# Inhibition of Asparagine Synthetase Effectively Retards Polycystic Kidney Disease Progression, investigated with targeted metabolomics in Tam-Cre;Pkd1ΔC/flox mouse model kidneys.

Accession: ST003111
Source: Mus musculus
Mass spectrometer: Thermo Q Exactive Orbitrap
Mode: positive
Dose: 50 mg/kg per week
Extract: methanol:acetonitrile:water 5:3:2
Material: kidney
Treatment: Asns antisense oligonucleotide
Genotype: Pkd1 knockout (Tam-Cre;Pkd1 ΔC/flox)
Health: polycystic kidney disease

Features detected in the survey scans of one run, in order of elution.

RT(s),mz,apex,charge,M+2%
108,339.155,1.8e5,-,-
108,267.098,1.5e5,-,-
108,192.069,1.4e5,-,-
108,227.164,1.4e5,-,-
108,199.097,1.3e5,-,-
108,234.007,1.3e5,-,-
108,154.050,9.5e4,-,-
108,308.153,9.1e4,-,-
108,343.137,8.7e4,-,-
108,274.074,7.3e4,-,-
108,170.081,6.9e4,-,-
109,564.359,1.1e6,1,-
109,289.139,1.1e6,-,-
109,608.385,9.2e5,-,-
109,431.097,8.6e5,1,-
109,461.108,6.0e5,-,-
109,134.060,5.8e5,-,-
109,359.218,5.2e5,-,-
109,155.107,5.1e5,-,-
109,276.126,4.3e5,-,-
109,547.332,4.0e5,-,-
109,569.314,4.0e5,-,-
109,285.084,3.6e5,-,-
109,356.116,2.6e5,-,-
109,158.081,2.4e5,-,-
109,206.081,2.3e5,-,-
109,209.154,2.3e5,-,-
109,358.129,1.9e5,-,-
109,231.134,1.7e5,-,-
109,204.069,1.7e5,-,-
109,137.096,1.4e5,-,-
109,346.222,1.4e5,-,-
109,290.106,1.1e5,-,-
109,219.102,1.1e5,-,-
109,318.181,1.1e5,-,-
109,283.115,1.0e5,-,-
109,151.075,8.9e4,-,-
109,213.076,7.8e4,-,-
109,276.090,7.5e4,-,-
109,279.134,1.2e6,1,-
109,652.412,7.3e5,-,-
109,232.118,6.6e5,-,-
109,416.264,6.5e5,1,-
109,254.102,6.4e5,-,-
109,243.134,5.2e5,-,-
109,318.196,4.8e5,-,-
109,348.722,4.2e5,-,-
109,270.170,3.9e5,-,-
109,696.438,3.8e5,-,-
109,613.341,3.5e5,-,-
109,222.076,3.5e5,-,-
109,240.123,3.2e5,-,-
109,304.212,3.0e5,-,-
109,269.175,3.0e5,-,-
109,373.149,2.9e5,-,-
109,147.044,2.7e5,-,-
109,294.137,2.5e5,-,-
109,265.118,2.4e5,-,-
109,331.138,2.3e5,-,-
109,326.709,2.3e5,-,-
109,218.139,2.2e5,-,-
109,316.212,2.2e5,-,-
109,195.088,2.2e5,-,-
109,237.185,2.2e5,-,-
109,207.102,2.2e5,-,-
109,315.228,2.2e5,-,-
109,197.117,1.7e5,-,-
109,269.138,1.6e5,-,-
109,201.112,1.5e5,-,-
109,274.128,1.5e5,-,-
109,198.112,1.4e5,-,-
109,278.100,1.4e5,-,-
109,255.123,1.3e5,-,-
109,420.223,1.3e5,-,-
109,425.178,1.2e5,-,-
109,244.118,1.1e5,-,-
109,189.091,1.0e5,-,-
109,233.081,1.0e5,-,-
109,275.106,8.7e5,-,-
109,238.108,8.4e5,-,-
109,225.160,6.0e5,-,-
109,370.735,5.5e5,-,-
109,256.118,5.5e5,-,-
109,433.113,5.4e5,-,-
109,362.222,5.3e5,-,-
109,340.209,5.1e5,-,-
109,379.249,4.5e5,-,-
109,384.235,4.5e5,-,-
109,392.749,4.5e5,-,-
109,381.726,4.2e5,-,-
109,193.122,3.6e5,-,-
109,423.275,3.5e5,-,-
109,401.181,3.2e5,-,-
109,219.138,2.0e5,-,-
109,342.202,1.9e5,-,-
109,479.191,1.9e5,-,-
109,253.118,1.6e5,-,-
109,252.159,1.5e5,-,-
109,288.127,1.4e5,-,-
109,273.097,1.1e5,-,-
109,220.137,1.5e6,-,-
109,372.238,1.1e6,1,-
109,215.125,6.9e5,-,-
109,401.262,5.6e5,-,-
109,177.055,5.1e5,-,-
109,203.110,5.1e5,-,-
109,227.128,4.8e5,-,-
109,245.150,4.7e5,-,-
109,913.213,4.6e5,2,-
109,260.149,4.4e5,-,-
109,414.762,3.9e5,-,-
109,406.248,3.5e5,-,-
109,428.261,3.4e5,-,-
109,425.753,3.3e5,-,-
109,445.288,3.2e5,-,-
109,387.201,3.0e5,-,-
109,183.102,2.8e5,-,-
109,292.121,2.6e5,-,-
109,165.091,2.5e5,-,-
109,257.081,2.2e5,-,-
109,171.138,2.2e5,-,-
109,116.071,2.0e5,-,-
109,211.169,1.8e5,-,-
109,231.123,1.7e5,-,-
109,399.164,1.7e5,-,-
109,253.180,1.6e5,-,-
109,223.133,1.5e5,-,-
109,262.129,1.5e5,-,-
109,940.885,1.4e5,-,-
109,193.143,1.4e5,-,-
109,183.138,1.4e5,-,-
109,191.107,1.4e5,-,-
109,385.147,1.3e5,-,-
109,193.159,1.3e5,-,-
109,235.169,1.3e5,-,-
109,236.092,1.2e5,-,-
109,239.175,1.2e5,-,-
109,213.112,1.1e5,-,-
109,189.148,1.1e5,-,-
109,90.008,1.0e5,-,-
109,251.128,1.0e5,-,-
109,249.116,9.9e4,-,-
109,272.186,9.4e4,-,-
109,125.096,8.6e4,-,-
110,323.109,5.5e5,-,-
110,913.463,5.2e5,-,-
110,170.118,3.2e5,-,-
110,489.314,2.9e5,-,-
110,277.118,2.5e5,-,-
110,361.222,2.4e5,-,-
110,939.781,2.3e5,-,-
110,229.104,2.3e5,-,-
110,878.851,2.2e5,-,-
110,188.128,2.1e5,-,-
110,225.112,1.9e5,-,-
110,878.651,1.7e5,-,-
110,228.123,1.5e5,-,-
110,269.009,1.5e5,-,-
110,264.054,1.4e5,-,-
110,423.162,1.3e5,-,-
110,248.095,9.6e4,-,-
110,162.055,1.3e6,-,-
110,106.037,1.0e6,-,-
110,252.087,9.0e5,-,-
110,319.126,5.4e5,-,-
110,447.092,5.0e5,-,-
110,376.150,4.7e5,-,-
110,475.247,4.6e5,-,-
110,258.134,4.4e5,-,-
110,272.132,4.4e5,-,-
110,798.866,3.4e5,-,-
110,279.990,3.0e5,-,-
110,320.009,2.9e5,-,-
110,343.211,2.8e5,-,-
110,118.065,2.7e5,-,-
110,621.393,2.5e5,-,-
110,368.134,2.3e5,-,-
110,253.144,2.3e5,-,-
110,170.469,2.2e5,-,-
110,202.047,2.0e5,-,-
110,267.120,2.0e5,-,-
110,211.108,2.0e5,-,-
110,149.023,1.9e5,-,-
110,582.354,1.8e5,-,-
110,318.038,1.8e5,-,-
110,271.154,1.8e5,-,-
110,491.792,1.8e5,-,-
110,159.523,1.7e5,-,-
110,179.107,1.6e5,-,-
110,170.985,1.6e5,-,-
110,879.051,1.4e5,-,-
110,153.091,1.3e5,-,-
110,940.068,1.2e5,-,-
110,304.175,1.1e5,-,-
110,346.132,1.0e5,-,-
110,334.132,8.8e4,-,-
110,146.081,7.5e4,-,-
110,389.217,1.0e6,1,-
110,218.211,7.3e5,-,-
110,175.148,6.7e5,-,-
